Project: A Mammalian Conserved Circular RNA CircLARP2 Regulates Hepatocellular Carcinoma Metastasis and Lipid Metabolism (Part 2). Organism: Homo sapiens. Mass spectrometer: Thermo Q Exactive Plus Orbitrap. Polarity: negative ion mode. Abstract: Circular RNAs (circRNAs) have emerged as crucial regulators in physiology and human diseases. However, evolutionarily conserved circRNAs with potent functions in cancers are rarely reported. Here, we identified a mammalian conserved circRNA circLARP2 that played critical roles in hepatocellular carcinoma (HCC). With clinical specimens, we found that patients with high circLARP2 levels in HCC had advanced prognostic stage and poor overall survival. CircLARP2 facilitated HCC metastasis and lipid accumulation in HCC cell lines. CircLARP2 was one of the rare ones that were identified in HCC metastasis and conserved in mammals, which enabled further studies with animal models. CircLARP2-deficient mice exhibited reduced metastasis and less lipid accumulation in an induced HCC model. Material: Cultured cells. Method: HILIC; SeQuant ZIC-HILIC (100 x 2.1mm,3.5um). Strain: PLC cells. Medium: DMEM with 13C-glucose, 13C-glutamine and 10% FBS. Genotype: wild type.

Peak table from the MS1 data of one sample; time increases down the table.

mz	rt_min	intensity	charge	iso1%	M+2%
563.139	6.17	3.2e5	1	35	38
631.126	6.17	2.7e5	-	-	-
427.164	6.18	5.8e5	1	23	39
415.208	6.18	4.5e5	1	31	-
687.158	6.18	2.2e5	-	-	-
347.220	6.19	6.7e5	1	17	-
408.161	6.19	4.6e5	1	34	-
404.301	6.19	4.1e5	1	22	14
551.183	6.19	3.8e5	1	20	-
495.151	6.19	3.8e5	1	30	31
395.153	6.19	3.6e5	1	30	-
619.170	6.19	2.6e5	1	32	-
401.291	6.19	2.6e5	1	25	-
425.163	6.19	2.5e5	-	-	-
458.221	6.19	2.2e5	-	-	-
699.114	6.19	1.8e5	-	-	-
455.211	6.19	1.7e5	-	-	-
424.156	6.19	1.6e5	-	-	-
493.353	6.19	3.8e5	-	-	-
483.195	6.19	3.2e5	1	24	-
499.373	6.19	2.1e5	-	-	-
391.262	6.19	1.7e5	1	33	29
493.151	6.19	1.7e5	-	-	-
483.320	6.19	8.9e5	1	34	-
485.326	6.19	4.7e5	1	36	19
492.350	6.19	4.5e5	-	-	-
495.360	6.19	4.3e5	-	-	-
497.367	6.19	3.5e5	1	43	-
491.346	6.19	2.1e5	-	-	-
488.336	6.19	1.8e5	-	-	-
580.235	6.19	1.6e5	-	-	-
548.297	6.20	5.9e5	1	24	27
496.363	6.20	2.9e5	-	-	-
394.272	6.20	2.7e5	1	28	30
551.307	6.20	1.9e5	1	31	-
494.357	6.20	5.4e5	-	-	-
490.343	6.20	3.2e5	-	-	-
291.233	6.20	2.4e5	-	-	-
616.285	6.20	2.4e5	1	34	28
197.049	6.21	2.4e5	-	-	-
478.847	6.21	1.9e5	-	-	-
412.192	6.22	4.9e5	1	28	-
365.246	6.22	2.8e5	-	-	-
420.288	6.22	2.1e5	-	-	-
461.185	6.22	2.4e5	-	-	-
523.364	6.22	2.2e5	1	51	-
195.033	6.22	1.9e5	-	-	-
367.244	6.22	1.8e5	-	-	-
427.200	6.22	1.8e5	-	-	-
375.275	6.23	2.4e5	-	-	-
546.835	6.23	1.8e5	-	-	-
253.217	6.23	1.5e5	-	-	-
464.878	6.23	7.6e5	1	11	40
377.273	6.23	6.8e5	-	-	-
656.885	6.23	6.4e5	1	13	-
532.866	6.23	5.3e5	1	13	47
374.906	6.23	5.3e5	-	-	-
600.854	6.23	4.8e5	-	-	-
510.882	6.23	4.2e5	-	-	-
578.870	6.23	3.8e5	-	-	-
668.841	6.23	3.8e5	-	-	-
396.218	6.23	3.5e5	1	25	-
160.974	6.23	2.6e5	-	-	-
646.857	6.23	2.6e5	-	-	-
736.829	6.23	2.4e5	-	-	-
362.237	6.23	2.1e5	-	-	-
444.891	6.23	1.6e5	-	-	-
602.849	6.23	1.5e5	-	-	-
442.894	6.24	4.9e5	-	-	-
724.873	6.24	3.5e5	1	17	-
308.916	6.24	3.2e5	-	-	-
792.861	6.24	2.6e5	-	-	-
530.866	6.24	2.0e5	-	-	-
512.879	6.24	1.9e5	-	-	-
258.916	6.25	5.2e5	-	-	-
538.869	6.25	3.6e5	-	-	-
598.853	6.25	1.9e5	-	-	-
515.309	6.25	1.9e5	-	-	-
320.871	6.25	1.7e5	-	-	-
714.845	6.25	1.7e5	-	-	-
606.857	6.26	2.3e5	-	-	-
158.978	6.26	1.8e5	-	-	-
173.926	6.27	2.6e5	-	-	-
508.341	6.28	6.3e5	1	22	21
558.333	6.28	3.8e5	-	-	-
453.309	6.28	3.8e5	1	28	24
888.561	6.28	2.8e5	-	-	-
509.288	6.28	2.7e5	-	-	-
719.388	6.28	2.0e5	1	56	94
654.410	6.28	1.9e5	-	-	-
561.344	6.28	1.8e5	-	-	-
523.391	6.28	1.6e5	-	-	-
522.387	6.28	1.6e5	-	-	-
644.376	6.28	1.5e5	1	65	-
777.342	6.28	1.5e5	-	-	-
577.392	6.28	7.3e5	-	-	-
651.400	6.28	4.9e5	1	53	94
707.348	6.28	3.9e5	1	40	66
655.413	6.28	2.6e5	-	-	-
647.386	6.28	2.2e5	-	-	-
